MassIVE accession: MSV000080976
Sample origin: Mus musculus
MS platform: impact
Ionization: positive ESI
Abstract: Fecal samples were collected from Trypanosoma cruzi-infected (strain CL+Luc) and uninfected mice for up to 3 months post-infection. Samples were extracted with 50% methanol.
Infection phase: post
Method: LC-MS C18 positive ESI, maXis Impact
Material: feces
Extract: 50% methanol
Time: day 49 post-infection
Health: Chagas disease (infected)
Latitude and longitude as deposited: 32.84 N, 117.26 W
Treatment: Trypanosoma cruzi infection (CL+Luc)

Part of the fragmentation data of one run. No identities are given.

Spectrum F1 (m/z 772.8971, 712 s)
mass_to_charge <- c(424.274, 438.290, 453.292, 467.308, 482.315, 525.352, 725.499, 725.833, 726.161, 737.497)
rel <- c(34, 36, 44, 50, 33, 31, 100, 93, 61, 37)

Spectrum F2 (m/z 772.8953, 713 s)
mass_to_charge <- c(117.096, 380.250, 424.273, 438.290, 453.295, 511.339, 725.496, 725.835, 726.169, 737.506)
rel <- c(38, 37, 58, 38, 46, 40, 74, 100, 55, 43)

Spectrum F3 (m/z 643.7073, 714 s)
mass_to_charge <- c(380.250, 402.263, 431.287, 438.289, 447.298, 467.313, 640.407, 640.911, 641.418, 641.926)
rel <- c(56, 40, 58, 41, 52, 47, 100, 96, 79, 45)

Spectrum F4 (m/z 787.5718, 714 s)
mass_to_charge <- c(157.126, 175.136, 233.177, 438.294, 467.313, 504.325, 562.373, 725.830, 740.507, 786.021)
rel <- c(75, 82, 100, 75, 96, 67, 70, 73, 74, 73)

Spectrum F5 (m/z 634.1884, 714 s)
mass_to_charge <- c(158.969, 226.954, 467.304, 504.332, 518.341, 547.372, 569.371, 583.390, 631.399, 632.405)
rel <- c(45, 100, 15, 19, 14, 13, 14, 13, 36, 26)

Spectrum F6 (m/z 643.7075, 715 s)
mass_to_charge <- c(177.117, 409.274, 419.258, 425.266, 496.333, 621.420, 640.412, 640.911, 641.418, 641.926)
rel <- c(39, 32, 33, 39, 43, 38, 94, 100, 69, 44)

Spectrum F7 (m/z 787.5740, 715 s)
mass_to_charge <- c(117.093, 388.245, 409.269, 446.288, 504.331, 505.338, 725.508, 725.832, 784.271, 785.515)
rel <- c(92, 73, 81, 74, 100, 72, 83, 97, 70, 93)

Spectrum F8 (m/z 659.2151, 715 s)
mass_to_charge <- c(409.270, 496.331, 644.933, 645.188, 655.942, 656.191, 656.443, 656.694, 656.942, 657.202)
rel <- c(4, 4, 6, 5, 50, 100, 80, 37, 22, 7)

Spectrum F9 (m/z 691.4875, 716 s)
mass_to_charge <- c(87.050, 99.086, 175.136, 226.954, 461.297, 468.309, 482.316, 688.966, 689.208, 689.455)
rel <- c(45, 38, 53, 79, 50, 49, 45, 60, 79, 100)

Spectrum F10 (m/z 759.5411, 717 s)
mass_to_charge <- c(117.094, 175.135, 402.262, 431.287, 460.305, 489.325, 496.332, 679.455, 740.508, 756.493)
rel <- c(77, 65, 100, 70, 83, 72, 62, 62, 62, 66)

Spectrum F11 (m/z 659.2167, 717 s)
mass_to_charge <- c(226.956, 467.318, 525.350, 645.183, 655.938, 656.191, 656.440, 656.692, 656.944, 657.194)
rel <- c(5, 5, 5, 12, 57, 100, 74, 55, 23, 13)

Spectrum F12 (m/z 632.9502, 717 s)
mass_to_charge <- c(158.968, 226.954, 377.213, 409.270, 467.815, 519.334, 525.350, 583.390, 606.405, 631.395)
rel <- c(75, 100, 21, 17, 21, 16, 25, 15, 15, 48)

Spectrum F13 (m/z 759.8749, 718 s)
mass_to_charge <- c(117.096, 402.259, 431.279, 433.279, 438.287, 447.293, 460.307, 489.324, 496.332, 518.343)
rel <- c(75, 95, 61, 62, 58, 61, 67, 100, 82, 73)

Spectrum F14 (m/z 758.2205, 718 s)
mass_to_charge <- c(117.094, 175.137, 186.127, 389.257, 431.281, 447.297, 460.300, 467.311, 547.370, 756.496)
rel <- c(98, 73, 69, 68, 83, 86, 68, 100, 73, 81)

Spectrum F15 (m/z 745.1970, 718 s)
mass_to_charge <- c(389.251, 409.268, 438.289, 447.296, 467.309, 496.328, 725.497, 725.832, 726.164, 726.503)
rel <- c(19, 19, 17, 23, 23, 27, 100, 91, 69, 33)

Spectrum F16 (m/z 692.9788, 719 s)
mass_to_charge <- c(226.955, 410.255, 467.310, 482.315, 518.342, 540.357, 548.354, 555.365, 681.455, 691.468)
rel <- c(80, 59, 67, 71, 57, 100, 82, 70, 62, 99)

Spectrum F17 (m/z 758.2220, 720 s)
mass_to_charge <- c(117.095, 375.238, 431.284, 433.277, 460.304, 467.314, 489.321, 723.488, 737.499, 756.499)
rel <- c(87, 83, 97, 100, 81, 91, 81, 77, 77, 82)

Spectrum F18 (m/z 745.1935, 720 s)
mass_to_charge <- c(380.247, 438.288, 467.312, 496.329, 525.352, 621.419, 725.500, 725.835, 726.170, 726.502)
rel <- c(55, 61, 62, 45, 41, 45, 94, 100, 87, 46)

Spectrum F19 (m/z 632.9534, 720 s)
mass_to_charge <- c(90.982, 158.970, 226.956, 389.250, 403.251, 432.274, 467.311, 496.331, 548.360, 631.401)
rel <- c(40, 41, 100, 26, 29, 23, 26, 36, 24, 55)

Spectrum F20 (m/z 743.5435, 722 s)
mass_to_charge <- c(438.290, 447.294, 467.309, 496.329, 505.335, 725.497, 737.500, 740.171, 740.505, 740.840)
rel <- c(72, 59, 57, 67, 48, 53, 53, 58, 100, 56)

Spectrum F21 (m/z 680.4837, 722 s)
mass_to_charge <- c(467.308, 519.337, 676.957, 677.216, 677.413, 677.463, 677.720, 677.961, 678.215, 678.447)
rel <- c(32, 33, 35, 64, 100, 75, 58, 43, 40, 48)

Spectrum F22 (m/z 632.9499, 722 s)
mass_to_charge <- c(158.967, 226.952, 438.289, 461.290, 467.312, 490.812, 496.334, 496.832, 525.353, 631.411)
rel <- c(71, 100, 47, 40, 62, 39, 51, 36, 45, 56)

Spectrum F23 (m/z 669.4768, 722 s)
mass_to_charge <- c(226.954, 591.385, 665.956, 666.208, 666.460, 666.707, 666.955, 667.196, 667.449, 667.697)
rel <- c(15, 5, 42, 78, 100, 50, 31, 23, 24, 7)

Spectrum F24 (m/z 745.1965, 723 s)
mass_to_charge <- c(409.266, 438.289, 447.293, 467.309, 496.330, 505.337, 525.350, 621.416, 679.459, 737.502)
rel <- c(84, 89, 77, 99, 100, 60, 58, 64, 65, 73)

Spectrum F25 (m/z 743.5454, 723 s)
mass_to_charge <- c(117.095, 409.268, 438.287, 447.293, 467.308, 496.329, 505.334, 679.461, 737.500, 740.501)
rel <- c(58, 69, 87, 83, 100, 84, 68, 72, 83, 71)

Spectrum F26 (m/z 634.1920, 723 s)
mass_to_charge <- c(158.968, 226.954, 380.751, 438.286, 467.308, 490.318, 496.330, 525.346, 631.399, 632.412)
rel <- c(72, 100, 29, 31, 34, 33, 30, 31, 34, 50)

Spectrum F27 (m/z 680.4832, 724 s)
mass_to_charge <- c(115.079, 117.096, 666.199, 676.964, 677.203, 677.404, 677.452, 677.705, 678.213, 678.406)
rel <- c(31, 41, 38, 33, 40, 100, 48, 37, 43, 39)

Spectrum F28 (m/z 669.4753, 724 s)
mass_to_charge <- c(226.953, 424.276, 555.361, 665.955, 666.205, 666.456, 666.708, 666.956, 667.205, 667.450)
rel <- c(16, 8, 8, 64, 100, 92, 58, 34, 16, 19)

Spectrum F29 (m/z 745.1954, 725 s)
mass_to_charge <- c(117.095, 409.268, 438.290, 447.295, 467.309, 496.329, 505.334, 525.351, 621.417, 737.501)
rel <- c(54, 67, 86, 70, 100, 84, 58, 56, 64, 77)

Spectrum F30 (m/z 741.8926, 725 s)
mass_to_charge <- c(389.255, 409.269, 438.291, 447.292, 467.310, 496.332, 525.352, 554.371, 621.418, 737.505)
rel <- c(62, 73, 100, 78, 91, 98, 63, 62, 71, 85)

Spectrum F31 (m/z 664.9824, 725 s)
mass_to_charge <- c(158.968, 226.954, 409.267, 438.288, 496.328, 505.335, 525.348, 583.397, 621.416, 663.423)
rel <- c(51, 100, 60, 83, 54, 48, 48, 60, 59, 52)

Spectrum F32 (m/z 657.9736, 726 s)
mass_to_charge <- c(226.955, 467.308, 482.316, 525.348, 525.856, 569.377, 621.412, 655.939, 656.190, 656.440)
rel <- c(31, 33, 35, 29, 29, 26, 25, 93, 94, 100)

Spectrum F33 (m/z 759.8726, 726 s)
mass_to_charge <- c(117.095, 409.269, 431.282, 438.288, 460.301, 467.311, 489.322, 496.330, 723.485, 737.499)
rel <- c(76, 82, 80, 85, 92, 85, 81, 100, 75, 71)

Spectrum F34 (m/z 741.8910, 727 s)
mass_to_charge <- c(380.248, 409.268, 438.288, 447.294, 467.310, 496.332, 525.352, 621.417, 679.457, 737.501)
rel <- c(67, 78, 98, 81, 100, 87, 76, 66, 68, 72)

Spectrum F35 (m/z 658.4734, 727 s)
mass_to_charge <- c(226.954, 417.267, 438.287, 467.306, 525.355, 569.379, 655.940, 656.193, 656.442, 656.695)
rel <- c(35, 31, 42, 37, 39, 31, 100, 86, 100, 32)

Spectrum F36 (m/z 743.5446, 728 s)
mass_to_charge <- c(117.096, 409.269, 438.289, 447.294, 467.310, 496.332, 505.335, 621.417, 679.460, 737.502)
rel <- c(67, 78, 95, 94, 100, 92, 71, 63, 78, 80)

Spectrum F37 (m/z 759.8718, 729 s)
mass_to_charge <- c(117.096, 402.263, 431.283, 447.294, 467.309, 489.325, 496.330, 505.336, 518.345, 525.354)
rel <- c(88, 82, 74, 72, 97, 100, 70, 76, 76, 70)

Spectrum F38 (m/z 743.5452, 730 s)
mass_to_charge <- c(380.248, 409.271, 438.292, 447.294, 467.312, 496.331, 505.337, 621.418, 679.461, 737.506)
rel <- c(73, 95, 100, 97, 99, 92, 70, 69, 79, 81)

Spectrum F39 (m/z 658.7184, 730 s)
mass_to_charge <- c(226.957, 388.253, 438.290, 505.327, 554.378, 583.397, 627.418, 637.419, 655.944, 656.442)
rel <- c(71, 60, 61, 65, 64, 77, 73, 61, 100, 90)

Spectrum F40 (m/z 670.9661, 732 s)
mass_to_charge <- c(99.086, 117.097, 175.136, 431.282, 563.368, 620.408, 621.412, 651.440, 667.461, 669.433)
rel <- c(41, 39, 45, 51, 41, 43, 53, 38, 41, 100)

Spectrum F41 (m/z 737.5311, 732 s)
mass_to_charge <- c(117.095, 175.136, 389.255, 438.288, 447.294, 467.312, 505.335, 563.375, 621.418, 679.457)
rel <- c(100, 75, 55, 62, 96, 72, 76, 62, 61, 53)

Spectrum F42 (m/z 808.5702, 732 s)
mass_to_charge <- c(99.085, 117.096, 175.137, 417.265, 446.283, 467.312, 496.332, 504.325, 533.345, 759.859)
rel <- c(78, 100, 69, 66, 85, 66, 74, 67, 73, 76)

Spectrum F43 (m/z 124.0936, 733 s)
mass_to_charge <- c(64.935, 83.067, 106.070, 107.065, 122.100, 124.091)
rel <- c(4, 28, 5, 9, 17, 100)

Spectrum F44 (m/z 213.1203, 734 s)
mass_to_charge <- c(146.084, 172.090, 173.097, 198.091, 213.117)
rel <- c(4, 3, 15, 4, 100)
